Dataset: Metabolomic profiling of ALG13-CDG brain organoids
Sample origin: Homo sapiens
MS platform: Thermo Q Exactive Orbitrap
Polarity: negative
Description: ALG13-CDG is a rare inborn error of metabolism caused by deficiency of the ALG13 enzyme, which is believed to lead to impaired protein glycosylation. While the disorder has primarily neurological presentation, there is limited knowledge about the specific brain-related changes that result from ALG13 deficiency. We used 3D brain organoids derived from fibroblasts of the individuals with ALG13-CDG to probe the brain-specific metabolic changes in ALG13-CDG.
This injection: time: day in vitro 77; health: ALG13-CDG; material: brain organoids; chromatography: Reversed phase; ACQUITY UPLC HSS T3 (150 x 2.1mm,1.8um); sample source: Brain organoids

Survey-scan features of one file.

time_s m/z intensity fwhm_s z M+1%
556 226.012 4.7e6 7 1 6
556 130.944 4.2e6 18 - -
556 208.983 3.7e6 5 1 5
557 257.078 9.7e5 10 - -
557 129.033 7.6e5 7 - -
557 240.049 4.0e6 7 1 9
557 146.983 2.2e6 25 - -
557 164.012 2.1e6 11 - -
557 289.033 1.4e6 19 - -
557 276.925 7.9e5 17 - -
557 273.925 5.8e5 12 - -
557 126.020 5.5e5 15 - -
558 171.027 9.0e6 19 1 5
558 226.012 5.2e6 4 1 5
558 247.994 8.7e5 10 - -
559 187.001 1.8e7 15 1 3
559 129.039 1.1e7 4 1 13
559 78.959 9.8e6 5 - -
559 160.062 1.7e6 9 - -
559 232.914 1.4e6 19 - -
559 231.915 1.4e6 19 - -
559 210.038 1.0e6 6 - -
559 148.980 8.0e5 22 - -
559 233.915 7.9e5 17 - -
559 205.963 7.8e5 22 - -
559 349.053 7.5e5 19 - -
559 166.009 7.0e5 11 - -
559 208.983 4.5e6 22 - -
559 130.051 2.3e6 11 1 7
559 185.012 2.0e6 23 - -
559 230.914 8.3e5 17 - -
560 234.915 2.0e6 19 - -
560 171.002 1.4e6 7 - -
560 236.917 8.0e5 18 - -
560 78.959 1.0e7 2 - -
560 204.965 1.1e6 29 - -
560 231.027 6.7e5 13 - -
561 261.038 5.3e6 11 1 6
561 270.931 5.2e6 6 - -
561 300.049 2.9e6 21 - -
561 228.916 1.3e6 16 - -
561 215.054 8.3e5 26 - -
561 431.036 1.8e6 10 1 13
562 115.921 1.4e7 3 - -
562 253.009 4.2e6 4 - -
562 171.013 6.6e5 14 - -
563 141.017 1.3e7 3 - -
563 171.003 2.4e6 5 - -
563 134.944 9.2e5 25 - -
563 78.959 1.2e7 2 - -
563 283.020 4.9e6 14 - -
563 132.946 2.6e6 25 - -
563 133.051 1.0e6 13 - -
563 99.009 1.0e6 36 - -
563 206.983 9.6e5 13 - -
564 270.931 6.0e6 9 1 3
564 298.142 9.6e5 41 - -
564 271.932 6.4e5 13 - -
565 172.010 1.3e7 14 - -
565 268.983 8.7e6 14 1 4
565 234.976 4.7e6 10 - -
565 440.997 7.5e5 10 - -
565 201.017 1.8e6 16 - -
566 141.017 1.6e7 3 - -
566 365.002 1.6e6 11 - -
566 230.962 8.2e5 14 - -
567 171.010 2.7e6 14 - -
567 228.965 2.6e6 15 - -
567 78.959 1.2e7 19 - -
568 253.009 6.7e6 13 1 6
568 290.965 2.7e6 16 - -
569 273.038 9.6e5 12 - -
569 115.921 1.8e7 9 - -
570 103.040 1.4e7 13 - -
570 313.044 1.6e6 12 1 12
571 281.004 7.4e5 16 - -
571 195.051 7.0e5 28 - -
572 103.040 1.4e7 3 - -
572 234.976 5.7e6 40 - -
572 235.974 3.2e6 51 - -
572 236.971 2.2e6 49 - -
572 154.928 1.7e6 20 - -
573 130.957 9.8e5 20 - -
575 103.040 1.6e7 2 - -
575 156.925 5.7e5 21 - -
575 130.944 9.3e6 21 - -
575 80.917 2.8e6 10 - -
575 176.057 2.5e6 9 1 6
575 196.092 6.6e5 43 - -
576 78.919 2.4e6 10 - -
576 194.095 2.1e6 43 - -
576 168.991 2.0e6 24 - -
576 180.842 6.9e5 9 - -
576 98.974 6.4e5 49 - -
576 178.844 6.3e5 11 - -
576 213.908 6.0e5 44 - -
577 229.012 1.5e7 4 - -
577 99.009 9.7e5 3 - -
577 87.009 1.4e7 4 - -
579 328.058 1.3e7 3 - -
579 217.083 1.1e7 3 - -
579 306.066 2.0e6 5 - -
579 306.063 6.0e5 11 - -
580 229.012 1.7e7 3 - -
580 99.009 8.5e5 6 - -
580 103.040 1.8e7 13 - -
580 478.091 4.8e6 10 1 13
581 733.119 7.7e5 12 - -
581 370.056 6.8e5 14 - -
582 87.009 1.6e7 7 - -
582 362.993 7.7e5 13 - -
582 217.083 1.4e7 6 1 9
582 146.046 9.0e6 3 - -
582 272.089 3.0e6 11 1 12
582 406.002 1.3e6 13 - -
583 328.058 1.6e7 7 1 11
583 404.053 1.3e7 13 1 11
583 304.061 4.9e6 14 1 11
583 322.071 2.8e6 13 1 11
583 635.143 2.7e6 10 1 21
583 508.102 8.1e5 10 - -
583 305.045 7.1e5 10 1 27
583 361.995 6.6e5 13 - -
583 251.071 6.5e5 10 - -
583 613.161 1.4e7 8 1 19
583 536.096 1.9e6 10 1 16
583 307.074 1.9e6 12 - -
583 711.137 1.6e6 9 - -
583 920.240 9.5e5 8 1 47
583 476.075 7.2e5 10 - -
583 288.066 5.6e5 12 - -
584 360.123 1.5e6 14 - -
584 95.952 9.8e5 16 - -
585 87.009 1.8e7 3 - -
585 426.035 1.9e6 15 - -
585 112.955 5.7e5 15 - -
586 338.066 3.2e6 16 1 14
587 78.959 8.6e6 7 - -
587 102.056 7.9e5 14 - -
588 138.980 1.2e6 40 - -
588 326.988 5.6e5 24 - -
588 119.035 7.8e6 81 - -
588 122.025 4.6e6 122 - -
588 110.985 3.7e6 17 - -
588 75.009 2.9e6 52 - -
588 144.067 1.4e6 13 - -
589 354.061 3.1e6 18 - -
589 230.015 1.1e6 22 - -
589 306.093 5.6e5 20 - -
590 103.040 1.8e7 2 - -
590 319.043 1.9e6 18 1 10
591 311.014 5.7e5 24 - -
594 288.120 4.0e6 10 1 11
594 300.049 2.8e6 14 1 10
595 160.062 9.5e6 10 1 6
595 216.928 1.5e6 18 - -
595 300.127 1.3e6 19 - -
595 202.903 8.8e5 145 - -
595 136.041 8.4e5 256 - -
595 134.047 6.3e5 46 - -
595 98.025 5.8e5 16 - -
595 117.929 5.0e6 116 - -
595 140.012 2.1e6 24 - -
595 171.030 1.9e6 35 - -
595 118.927 1.3e6 51 - -
595 156.991 9.4e5 51 - -
595 158.939 6.2e5 96 - -
596 72.993 1.1e6 44 - -
596 213.038 6.2e5 18 - -
597 240.871 1.5e6 21 - -
597 238.870 9.4e5 20 - -
597 158.893 8.8e5 41 - -
598 114.934 2.2e6 133 - -
598 217.003 1.5e6 36 - -
598 199.023 1.4e6 48 - -
598 222.999 7.4e5 18 - -
598 260.976 6.1e5 17 - -
598 155.002 9.0e6 34 - -
598 178.973 5.7e6 19 - -
598 127.001 2.1e6 138 - -
598 223.020 1.6e6 20 - -
598 201.026 1.2e6 95 - -
598 234.872 8.2e5 21 - -
598 213.017 7.9e5 12 - -
599 206.968 1.9e6 17 - -
599 145.062 1.2e6 22 - -
599 237.871 9.6e5 19 - -
599 174.947 8.2e5 18 - -
599 280.168 6.8e5 16 - -
599 242.080 5.6e5 23 - -
599 317.976 5.6e5 18 - -
600 341.025 7.3e5 9 - -
600 259.022 1.4e7 11 1 7
600 130.944 1.2e7 18 - -
600 198.906 7.3e5 148 - -
600 356.999 5.7e5 10 - -
601 94.981 1.7e6 18 - -
601 197.007 8.9e5 17 - -
601 203.905 5.4e5 126 - -
602 216.854 8.4e5 23 - -
602 289.033 9.3e6 13 1 8
606 174.002 1.7e6 15 - -
606 161.914 1.1e7 4 - -
606 146.966 7.8e6 3 - -
607 133.992 6.8e6 10 1 4
609 161.914 1.4e7 2 - -
609 146.966 1.0e7 2 - -
609 159.965 2.8e6 13 - -
609 155.010 2.1e6 10 - -
609 162.914 1.7e6 6 - -
609 188.018 1.0e6 16 - -
609 326.193 3.5e6 10 1 12
609 111.020 2.1e6 11 1 4
609 159.919 7.8e5 12 - -
609 207.879 7.0e5 12 - -
610 376.209 6.3e5 12 - -
610 124.984 7.1e6 9 - -
610 237.950 8.7e5 12 - -
611 161.914 1.4e7 6 - -
611 146.966 9.4e6 5 - -
611 143.992 4.7e6 15 - -
611 181.947 2.1e6 17 - -
611 200.859 5.5e5 62 - -
612 130.051 7.6e6 3 - -
613 130.015 6.6e6 6 1 4
613 171.987 3.7e6 16 1 4
614 89.025 1.8e7 5 - -
614 130.051 1.1e7 3 1 6
614 162.041 2.6e6 10 - -
615 88.041 1.1e6 11 - -
616 103.040 1.5e7 3 - -
616 130.944 1.1e7 4 - -
616 171.007 8.2e6 7 - -
617 171.007 7.6e6 9 - -
618 322.044 1.1e6 17 - -
621 158.893 9.4e5 17 - -
621 711.090 1.6e6 8 2 55
622 662.604 5.6e6 7 2 111
622 162.894 2.4e6 240 - -
622 540.054 2.1e6 9 1 15
622 73.569 1.1e6 8 - -
622 73.569 6.6e5 9 - -
622 1004.641 5.7e5 7 2 74
623 206.968 2.1e6 23 - -
623 993.650 1.7e6 6 2 68
623 760.078 1.5e6 10 1 26
623 216.928 6.2e5 24 - -
623 184.986 1.3e6 62 - -
624 203.067 9.6e6 3 - -
624 744.104 5.9e5 12 1 27
624 171.041 1.6e7 3 - -
624 110.976 3.9e6 11 - -
624 88.988 5.4e5 163 - -
627 127.051 1.1e7 4 1 6
628 302.992 2.0e6 10 1 11
628 199.023 1.1e6 26 - -
628 313.065 7.2e5 9 - -
629 130.944 1.3e7 7 - -
629 127.051 1.2e7 6 1 5
629 128.035 1.0e7 12 1 5
629 285.070 2.0e6 9 - -
629 194.095 1.5e6 46 - -
629 301.044 9.6e5 9 - -
629 142.020 1.5e6 249 - -
630 168.991 1.1e7 3 - -
630 199.038 2.2e6 10 - -
631 99.926 2.8e6 155 - -
631 158.893 7.6e5 3 - -
631 155.002 9.0e6 59 - -
631 121.030 4.7e6 125 - -
631 185.043 3.0e6 83 1 6
632 115.040 1.0e7 15 - -
632 197.043 6.6e5 9 - -
633 78.959 7.2e6 21 - -
635 373.065 1.2e6 7 - -
637 242.028 9.9e5 10 - -
637 324.010 5.8e5 10 - -
638 288.949 1.1e6 17 - -
638 132.030 3.9e6 12 1 5
638 214.033 2.8e6 10 1 6
638 230.007 7.3e5 10 - -
639 268.916 4.9e6 14 1 3
639 338.988 7.7e6 13 1 8
641 266.967 1.8e6 17 - -
641 356.999 1.2e6 12 - -
642 78.959 1.1e7 14 - -
642 250.994 7.4e6 18 - -
642 278.988 2.3e6 18 1 7
642 204.904 1.3e6 146 - -
642 360.970 1.1e6 13 - -
642 161.894 1.0e6 228 - -
642 158.893 8.7e5 14 - -
644 154.975 1.4e6 28 - -
646 130.944 1.2e7 3 - -
648 89.025 1.7e7 3 - -
648 158.893 8.0e5 4 - -
649 130.944 1.3e7 8 - -
649 144.030 2.7e6 10 1 5
651 190.072 1.2e7 10 1 7
654 89.025 1.6e7 14 - -
654 119.035 6.3e6 24 - -
655 169.012 8.7e6 47 - -
655 158.119 5.5e6 61 - -
655 272.054 4.7e6 9 1 6
655 132.924 4.7e6 93 - -
655 197.007 4.0e6 40 - -
655 159.894 1.7e6 154 - -
655 160.893 1.7e6 232 - -
655 156.895 1.6e6 233 - -
655 213.038 1.2e6 65 - -
655 117.919 1.2e6 217 - -
655 174.114 1.1e6 190 - -
655 164.896 1.1e6 138 - -
655 148.008 9.7e5 9 - -
655 201.905 8.6e5 144 - -
655 295.042 8.1e5 10 - -
659 174.077 2.0e6 9 1 9
660 197.043 2.6e6 10 1 8
661 225.038 1.1e6 11 - -
662 323.028 1.2e7 11 1 10
662 168.067 6.1e5 188 - -
663 89.025 1.2e7 2 - -
663 145.051 1.7e6 32 - -
664 130.944 1.3e7 8 - -
664 169.012 8.5e6 13 - -
666 182.997 8.3e5 74 - -
666 297.022 8.9e5 10 - -
668 89.025 1.4e7 6 - -
669 332.199 6.2e5 60 - -
671 160.062 7.7e6 8 1 7
672 130.944 1.3e7 9 - -
673 103.040 1.6e7 2 - -
673 212.075 6.8e6 139 - -
674 130.944 1.3e7 7 - -
674 89.025 1.2e7 3 - -
674 218.140 7.0e6 62 - -
674 92.975 8.4e5 12 - -
674 173.910 6.2e5 220 - -
676 103.040 1.8e7 2 - -
677 89.025 1.2e7 8 - -
677 145.992 1.4e6 10 - -
678 347.039 1.7e6 16 1 11
678 362.050 1.5e6 18 1 12
678 251.015 7.8e5 64 - -
679 155.002 8.8e6 21 - -
679 121.030 4.4e6 168 - -
679 117.929 3.3e6 124 - -
679 133.051 2.4e6 14 1 5
679 230.176 5.6e5 81 - -
680 170.911 5.8e5 221 - -
681 103.040 1.6e7 4 - -
681 130.944 1.2e7 5 - -
683 376.118 1.9e6 9 1 17
684 144.030 4.9e6 3 - -
685 216.088 5.8e6 9 1 10
685 352.158 4.0e6 70 - -
685 103.040 1.6e7 3 - -
686 182.013 2.9e6 9 - -
687 96.970 1.7e7 5 - -
687 89.025 1.1e7 77 - -
687 113.025 1.3e6 14 - -
687 180.042 2.6e6 10 1 7
688 390.231 5.8e5 51 - -
689 96.970 1.6e7 3 - -
689 176.909 1.0e6 220 - -
689 353.161 5.4e5 57 - -
690 258.059 1.6e6 9 - -
690 204.088 9.0e5 51 - -
690 130.944 1.3e7 8 - -
690 100.004 2.6e6 11 - -
690 118.030 8.2e5 295 - -
693 87.045 1.3e7 6 - -
694 119.035 6.0e6 20 - -
695 130.944 1.2e7 4 - -
695 251.071 4.6e6 13 1 9
697 130.944 1.2e7 3 - -
697 166.018 4.1e6 10 1 4
697 162.023 2.4e6 10 - -
699 155.002 8.3e6 3 - -
699 232.979 5.5e5 78 - -
701 87.045 1.7e7 8 - -
701 172.958 3.0e6 161 - -
701 174.908 6.4e5 220 - -
702 101.025 1.2e7 2 - -
702 155.002 8.7e6 2 - -
702 130.944 1.4e7 6 - -
702 218.140 8.9e6 41 - -
702 119.035 5.3e6 6 - -
702 132.924 4.2e6 156 - -
702 116.921 3.8e6 157 - -
702 99.009 2.2e6 14 - -
702 131.035 2.2e6 13 - -
702 234.135 1.9e6 158 - -
702 156.067 1.6e6 43 - -
702 153.020 7.4e5 31 - -
703 103.040 1.4e7 6 - -
703 101.025 1.3e7 2 - -
705 155.002 8.9e6 27 - -
705 192.034 5.9e5 10 - -
705 215.185 5.6e5 162 - -
